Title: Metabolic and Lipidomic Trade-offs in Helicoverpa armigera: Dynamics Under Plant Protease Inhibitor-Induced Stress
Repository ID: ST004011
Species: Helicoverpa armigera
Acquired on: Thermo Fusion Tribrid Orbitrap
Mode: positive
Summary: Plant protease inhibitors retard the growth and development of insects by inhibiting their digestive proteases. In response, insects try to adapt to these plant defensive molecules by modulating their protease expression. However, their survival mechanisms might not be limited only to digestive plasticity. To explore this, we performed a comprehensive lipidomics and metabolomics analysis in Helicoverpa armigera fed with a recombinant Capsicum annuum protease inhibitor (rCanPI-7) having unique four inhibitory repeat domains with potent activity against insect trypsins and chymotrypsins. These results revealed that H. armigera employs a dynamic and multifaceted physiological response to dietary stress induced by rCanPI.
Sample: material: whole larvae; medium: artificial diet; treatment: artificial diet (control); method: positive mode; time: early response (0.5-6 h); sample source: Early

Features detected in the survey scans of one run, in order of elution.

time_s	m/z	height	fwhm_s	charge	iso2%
819	838.6934	9.2e4	11	-	-
819	584.5621	8.5e4	11	-	-
819	533.8426	8.5e4	52	-	-
819	898.7876	6.9e4	11	-	-
819	724.6257	6.1e4	15	-	-
819	944.7571	6.0e4	7	-	-
820	937.8266	3.0e5	29	-	-
820	819.6576	1.7e5	22	-	-
820	784.6820	1.4e5	13	1	-
820	967.7924	1.0e5	13	-	-
820	420.8850	8.3e4	38	-	-
820	767.6179	5.9e4	7	-	-
822	652.6607	4.5e5	13	1	-
822	841.6901	3.7e5	15	1	-
822	838.6302	3.3e5	22	1	-
822	845.7234	2.5e5	15	1	-
822	810.6984	2.1e5	11	1	-
822	883.6805	1.6e5	13	-	-
822	846.2929	1.4e5	9	-	-
822	879.7852	8.7e4	11	-	-
822	658.5107	7.4e4	31	-	-
824	871.7394	1.2e6	15	-	-
824	782.6451	1.0e6	9	1	17
824	906.2603	6.0e5	13	1	60
824	814.6931	4.5e5	16	-	-
824	694.6712	8.1e4	11	-	-
826	898.7579	7.4e5	16	-	-
826	888.7137	7.0e5	14	-	-
826	791.6365	5.8e5	24	1	-
826	961.7079	3.1e5	13	-	-
826	698.6298	2.6e5	18	1	-
826	858.7185	2.4e5	20	-	-
826	867.7839	1.9e5	11	-	-
826	708.6505	1.9e5	11	-	-
826	724.6454	1.9e5	16	1	-
826	977.6947	1.7e5	14	-	-
826	972.7708	1.4e5	11	-	-
826	914.8650	1.3e5	11	-	-
826	362.9264	1.1e5	46	-	-
826	824.7340	1.1e5	16	-	-
826	297.2423	9.3e4	16	-	-
826	599.3800	9.2e4	32	-	-
826	488.8726	8.9e4	33	-	-
826	584.4734	7.8e4	22	-	-
826	896.6787	7.5e4	15	-	-
826	742.5387	6.4e4	27	-	-
826	776.6443	6.1e4	22	-	-
828	909.6950	8.7e5	14	1	-
828	940.7979	6.1e5	16	-	-
828	987.7242	4.7e5	13	1	-
828	228.6935	3.5e5	13	-	-
828	1052.8614	2.7e5	18	1	-
828	222.1897	2.5e5	13	-	-
828	955.8105	2.5e5	16	1	47
828	228.9441	2.4e5	13	-	-
828	228.6972	2.2e5	13	-	-
828	1026.8450	1.9e5	18	1	-
828	1055.7118	1.8e5	14	-	-
828	978.6984	1.7e5	13	-	-
828	615.4985	1.7e5	14	1	-
828	222.4405	1.7e5	13	-	-
828	222.1932	1.5e5	11	-	-
828	228.9478	1.4e5	13	-	-
828	869.6842	1.4e5	23	-	-
828	222.4438	1.2e5	7	-	-
828	992.8103	5.7e4	18	-	-
829	815.6947	3.5e5	16	-	-
829	638.6082	2.5e5	9	-	-
829	914.6964	2.2e5	11	-	-
829	601.5192	2.0e5	7	-	-
829	889.6893	1.5e5	13	-	-
829	1124.7019	6.5e4	14	-	-
831	696.6502	2.9e5	9	1	-
833	850.7497	1.2e6	13	1	15
833	881.7214	1.0e6	9	1	-
833	840.7069	8.6e5	16	1	18
833	802.6913	8.2e5	18	1	-
833	928.7957	6.0e5	23	-	-
833	866.7241	5.4e5	13	1	-
833	776.6753	3.9e5	18	1	-
833	868.6799	3.8e5	20	-	-
833	750.6603	3.6e5	14	1	-
833	962.8387	3.2e5	24	1	-
833	197.0807	2.9e5	7	-	-
833	833.5849	2.5e5	11	1	-
833	897.6950	2.4e5	13	1	-
833	202.0776	2.4e5	16	-	-
833	826.6708	1.7e5	7	-	-
833	962.7124	1.6e5	14	-	-
833	713.5509	1.6e5	7	-	-
833	645.4871	1.3e5	13	-	-
833	284.3311	1.3e5	43	-	-
833	822.6347	1.1e5	13	-	-
833	203.1651	9.7e4	11	-	-
833	860.7713	8.5e4	14	-	-
833	886.6028	7.7e4	9	-	-
833	954.8132	7.4e4	13	-	-
833	406.3289	7.0e4	11	-	-
835	844.6707	5.2e5	27	-	-
835	908.7391	4.6e5	13	-	-
